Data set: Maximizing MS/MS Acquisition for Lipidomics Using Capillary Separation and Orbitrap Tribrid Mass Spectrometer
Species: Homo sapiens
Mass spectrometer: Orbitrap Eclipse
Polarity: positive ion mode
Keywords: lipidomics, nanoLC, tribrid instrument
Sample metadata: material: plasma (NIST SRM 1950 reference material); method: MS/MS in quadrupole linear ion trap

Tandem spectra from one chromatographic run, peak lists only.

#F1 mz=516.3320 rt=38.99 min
499.2980;0.032
467.7071;0.034
465.3080;0.033
415.0220;0.075
404.3560;0.026
393.1040;0.034
355.3401;0.243
327.2140;0.119
284.7730;0.029
261.2901;0.028
155.1361;0.026
127.1220;0.069
119.1030;0.294
102.1060;1.000
99.9591;0.026
90.0980;0.029
85.0110;0.084
56.9820;0.067

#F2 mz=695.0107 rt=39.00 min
587.8350;0.078
555.9380;0.309
513.7990;0.140
471.8021;0.070
369.3300;0.123
368.9930;0.350
355.0560;0.085
313.1200;0.111
299.0210;0.660
295.1500;0.533
280.9260;0.089
239.0760;1.000
227.0330;0.144
224.9901;0.804
221.0630;0.597
167.0090;0.292
148.9901;0.181
91.1260;0.087

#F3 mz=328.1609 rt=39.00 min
283.2610;0.062
240.0571;0.060
239.0630;1.000
234.0730;0.091
229.0460;0.051
226.8781;0.051
225.0420;0.462
221.0800;0.942
175.0740;0.070
152.9480;0.070
123.1390;0.051
98.9991;0.216
91.0760;0.164
85.0580;0.048
83.0110;0.062
72.9180;0.134
69.0920;0.046
56.9240;0.114

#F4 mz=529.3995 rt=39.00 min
513.3171;0.081
512.4520;0.333
499.0330;0.038
488.0980;0.043
474.5280;0.061
369.3270;0.405
295.1260;0.035
199.0381;0.036
185.0780;0.490
184.0780;1.000
135.1330;0.039
105.1350;0.217
104.1070;0.920
103.0301;0.045
102.0571;0.236
85.9901;0.136
85.0440;0.067
74.0841;0.048

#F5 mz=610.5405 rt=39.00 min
577.5710;1.000
521.9520;0.106
517.3770;0.100
464.7331;0.146
422.9110;0.088
395.8170;0.079
380.8280;0.156
357.2090;0.094
352.7960;0.200
339.2650;0.462
313.3911;0.782
311.3130;0.314
298.9951;0.110
264.3021;0.090
123.1111;0.092
121.1471;0.077
97.0841;0.089
83.0660;0.192

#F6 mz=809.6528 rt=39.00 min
750.6141;0.101
626.6500;0.182
625.5500;0.021
604.5391;0.035
185.0710;0.140
184.0580;1.000
146.9980;0.063
86.0100;0.052

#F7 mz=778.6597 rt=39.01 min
743.6421;0.073
719.6931;0.060
718.7991;0.076
654.6281;0.090
595.4681;0.205
521.4930;0.066
517.8970;0.067
513.8660;0.092
507.4420;0.149
491.4261;0.525
270.9831;1.000
255.0260;0.283
242.8260;0.120
239.0781;0.294
226.9070;0.073
184.0580;0.118
146.9851;0.093
142.1540;0.079

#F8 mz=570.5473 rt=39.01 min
225.2680;0.677
149.1820;0.296
135.0350;0.408
133.1231;0.303
123.1270;0.348
121.0720;0.261
111.1020;0.215
109.0300;0.566
99.0791;0.189
97.0900;0.499
95.0890;1.000
88.9880;0.305
85.1150;0.526
83.1110;0.702
81.0650;0.639
70.9790;0.602
68.9801;0.375
67.0550;0.436

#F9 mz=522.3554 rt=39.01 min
504.3491;0.172
219.1941;0.029
184.1030;1.000
149.0831;0.028
135.0711;0.105
124.0351;0.041
123.1130;0.048
111.0020;0.040
104.0451;0.616
102.0371;0.031
96.0560;0.029
85.9851;0.064
85.0630;0.032
83.0130;0.105
81.0421;0.066
71.0670;0.047
69.0660;0.054
56.9281;0.045

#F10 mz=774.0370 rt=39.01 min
772.1750;0.116
712.0260;0.146
538.9090;0.215
510.8810;0.223
506.8190;0.148
489.9150;0.139
464.8520;0.285
422.7731;0.163
369.0920;0.433
299.0240;0.890
295.0930;0.494
239.0811;1.000
226.8670;0.179
224.9651;0.589
221.1330;0.942
184.1521;0.309
167.0381;0.311
148.9880;0.149

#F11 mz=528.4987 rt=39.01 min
511.4230;0.206
429.4700;0.022
346.3180;0.034
258.0760;0.037
183.9581;1.000
104.1331;0.714
103.0560;0.069
102.1031;0.235
86.0830;0.050

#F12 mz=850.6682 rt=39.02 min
782.4750;0.031
667.8070;0.025
667.3600;0.034
599.5210;0.025
596.4971;0.043
577.5890;0.170
574.6960;0.033
570.6221;0.060
568.5720;0.031
551.5320;0.061
548.4841;0.043
546.4850;0.025
184.0271;1.000
165.0100;0.024
124.8350;0.028
106.9851;0.025
95.1141;0.025
86.0540;0.034
